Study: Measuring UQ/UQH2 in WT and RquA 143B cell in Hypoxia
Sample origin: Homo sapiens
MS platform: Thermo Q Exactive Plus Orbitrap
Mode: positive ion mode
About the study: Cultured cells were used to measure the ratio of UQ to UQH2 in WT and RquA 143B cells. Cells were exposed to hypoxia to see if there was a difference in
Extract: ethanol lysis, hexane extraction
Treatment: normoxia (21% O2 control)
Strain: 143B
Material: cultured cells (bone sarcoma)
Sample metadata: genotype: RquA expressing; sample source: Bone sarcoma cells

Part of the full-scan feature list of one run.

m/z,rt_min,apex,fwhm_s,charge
702.529,0.16,6.5e4,13,-
846.640,0.16,5.6e4,4,-
881.590,0.16,4.5e4,6,-
609.520,0.17,5.0e4,8,-
781.051,0.17,4.6e4,3,-
778.551,0.17,1.2e5,13,-
691.533,0.17,7.0e4,9,-
888.539,0.17,6.1e4,5,-
775.036,0.17,4.7e4,2,-
844.530,0.17,1.2e5,13,-
610.594,0.17,6.2e4,3,-
734.842,0.17,5.4e4,1,-
738.552,0.18,7.2e4,2,-
708.547,0.18,9.2e4,5,-
854.569,0.18,6.4e4,3,-
863.657,0.18,5.7e4,3,-
760.051,0.18,5.1e4,1,-
890.666,0.18,4.8e4,2,-
783.056,0.18,4.4e4,2,-
615.628,0.18,9.8e4,1,-
866.673,0.18,7.5e4,2,-
843.679,0.18,7.0e4,1,-
902.550,0.19,4.1e4,1,-
647.457,0.19,1.9e5,1,1
717.540,0.19,1.2e5,1,-
665.457,0.19,4.8e4,2,-
760.956,0.20,1.1e5,2,-
862.504,0.20,5.0e4,1,-
761.123,0.20,4.1e4,1,-
828.671,0.20,5.7e4,3,-
902.550,0.21,4.1e4,2,-
866.659,0.21,6.3e4,2,-
848.645,0.22,8.8e4,1,-
845.537,0.22,5.0e4,6,-
802.060,0.22,4.9e4,7,-
796.069,0.22,4.5e4,1,-
783.051,0.22,4.3e4,1,-
765.607,0.22,4.0e4,1,-
760.051,0.22,5.8e4,2,-
870.546,0.22,5.1e4,9,-
791.644,0.22,8.7e4,1,-
796.060,0.22,4.5e4,1,-
681.508,0.23,4.3e4,8,-
857.578,0.23,4.0e4,3,-
867.665,0.23,5.2e4,5,-
866.672,0.24,7.4e4,2,-
717.536,0.24,1.2e5,4,-
791.623,0.24,8.7e4,4,-
862.506,0.24,5.6e4,2,-
850.663,0.24,8.7e4,1,-
761.123,0.25,4.7e4,3,-
786.365,0.25,7.1e4,1,-
760.214,0.25,9.6e4,2,-
609.519,0.25,4.1e4,6,-
664.459,0.26,6.1e4,6,-
841.697,0.26,5.8e4,4,-
848.646,0.26,8.7e4,3,-
702.532,0.26,5.9e4,2,-
828.668,0.26,5.8e4,2,-
773.058,0.26,5.1e4,4,-
789.047,0.26,4.9e4,3,-
765.601,0.27,5.2e4,2,-
717.529,0.27,1.1e5,3,-
796.062,0.27,5.4e4,2,-
708.549,0.28,8.0e4,6,-
817.698,0.28,1.5e5,2,-
850.517,0.28,4.2e4,1,-
866.665,0.29,8.0e4,5,-
796.070,0.29,3.9e4,1,-
841.720,0.29,7.9e4,1,-
734.299,0.29,5.3e4,3,-
717.549,0.29,1.0e5,1,-
886.529,0.29,6.8e4,3,-
796.061,0.29,5.1e4,2,-
612.608,0.29,1.2e5,2,-
783.051,0.29,5.2e4,4,-
845.545,0.29,5.0e4,2,-
902.548,0.29,4.4e4,2,-
791.644,0.30,9.8e4,2,-
841.697,0.30,5.5e4,1,-
762.038,0.30,3.9e4,1,-
828.669,0.30,5.7e4,3,-
817.710,0.31,1.7e5,9,-
767.053,0.31,4.1e4,1,-
690.537,0.31,1.0e5,3,-
604.534,0.31,9.6e4,9,-
717.528,0.31,8.9e4,1,-
845.534,0.31,4.6e4,1,-
881.594,0.31,4.4e4,1,-
761.122,0.31,4.3e4,1,-
729.532,0.31,4.2e4,1,-
760.956,0.31,1.2e5,8,-
765.605,0.31,5.6e4,6,-
789.033,0.31,4.1e4,1,-
791.624,0.32,9.7e4,3,-
862.483,0.32,6.5e4,1,-
863.516,0.32,4.7e4,2,-
760.050,0.32,4.6e4,1,-
863.661,0.32,5.8e4,1,-
845.540,0.33,5.4e4,1,-
843.692,0.34,7.7e4,2,-
902.547,0.34,4.7e4,4,-
841.698,0.34,5.6e4,2,-
741.545,0.34,4.3e4,4,-
729.537,0.34,4.0e4,2,-
684.204,0.34,4.1e4,10,-
888.553,0.34,7.6e4,1,-
791.553,0.34,6.5e4,1,-
783.058,0.34,4.2e4,1,-
728.524,0.35,8.8e4,4,-
845.533,0.35,4.3e4,0,-
773.060,0.35,4.2e4,1,-
862.485,0.35,7.8e4,3,-
761.956,0.35,4.5e4,4,-
850.663,0.36,8.5e4,1,-
760.050,0.36,4.7e4,2,-
844.530,0.36,1.0e5,3,-
863.508,0.36,4.8e4,3,-
613.614,0.36,5.8e4,5,-
850.520,0.36,5.0e4,2,-
787.061,0.36,3.9e4,1,-
761.122,0.37,4.0e4,1,-
827.673,0.37,5.9e4,10,-
870.548,0.37,4.6e4,3,-
773.052,0.37,4.2e4,2,-
729.535,0.37,4.0e4,1,-
876.539,0.37,4.2e4,1,-
889.540,0.37,4.1e4,1,-
760.956,0.37,1.1e5,2,-
786.366,0.38,1.2e5,4,-
850.501,0.38,4.2e4,2,-
862.508,0.38,7.5e4,2,1
767.047,0.38,4.8e4,4,-
902.557,0.38,4.1e4,1,-
815.064,0.38,3.9e4,1,-
866.673,0.38,8.4e4,4,-
828.669,0.38,5.6e4,5,-
885.544,0.39,4.7e4,8,-
741.545,0.39,4.5e4,3,-
866.661,0.39,8.0e4,1,-
863.654,0.39,4.9e4,2,-
876.547,0.39,4.6e4,1,-
814.066,0.39,4.0e4,1,-
717.547,0.39,8.6e4,3,-
604.530,0.39,9.0e4,5,-
889.540,0.39,4.1e4,1,-
845.536,0.40,5.0e4,3,-
887.553,0.40,1.4e5,9,-
801.544,0.40,5.7e4,1,-
761.957,0.40,4.0e4,2,-
901.512,0.41,4.0e4,1,-
613.612,0.41,8.0e4,1,-
905.590,0.41,5.8e4,6,-
791.624,0.41,8.0e4,3,-
844.532,0.41,7.8e4,3,-
841.721,0.41,7.0e4,1,-
801.049,0.42,1.1e5,6,-
827.676,0.42,5.9e4,2,-
781.051,0.42,6.1e4,2,-
629.545,0.42,5.4e4,2,-
602.521,0.42,5.1e4,1,-
647.457,0.42,1.0e5,1,-
789.046,0.42,9.3e4,2,-
888.543,0.43,9.9e4,10,-
741.544,0.43,5.4e4,2,-
775.034,0.43,6.4e4,9,-
850.493,0.43,5.0e4,1,-
773.056,0.43,4.4e4,1,-
774.039,0.43,4.0e4,1,-
804.556,0.44,1.2e5,1,-
761.957,0.44,5.1e4,1,-
609.522,0.44,4.1e4,2,-
828.670,0.44,7.6e4,1,-
708.550,0.44,9.2e4,6,-
863.509,0.44,6.4e4,4,-
794.060,0.44,5.7e4,2,-
788.049,0.44,1.4e5,4,-
833.585,0.44,5.4e4,2,-
688.522,0.45,4.9e4,1,-
841.698,0.45,8.4e4,2,-
905.601,0.45,5.2e4,1,-
714.535,0.45,4.4e4,1,-
864.501,0.45,4.0e4,0,-
728.527,0.45,9.9e4,2,-
602.526,0.45,5.0e4,1,-
729.546,0.45,4.2e4,1,-
778.554,0.46,1.3e5,8,-
652.539,0.46,9.0e4,8,-
760.051,0.46,7.3e4,2,-
869.686,0.46,6.1e4,5,-
690.540,0.46,1.5e5,8,-
789.027,0.46,5.4e4,1,-
610.594,0.46,2.0e5,1,-
640.638,0.46,7.4e4,2,-
600.608,0.46,5.7e4,1,-
642.654,0.46,5.3e4,2,-
723.601,0.46,6.0e4,9,-
844.732,0.46,4.2e4,1,-
701.528,0.47,1.6e5,8,1
863.663,0.47,1.4e5,1,-
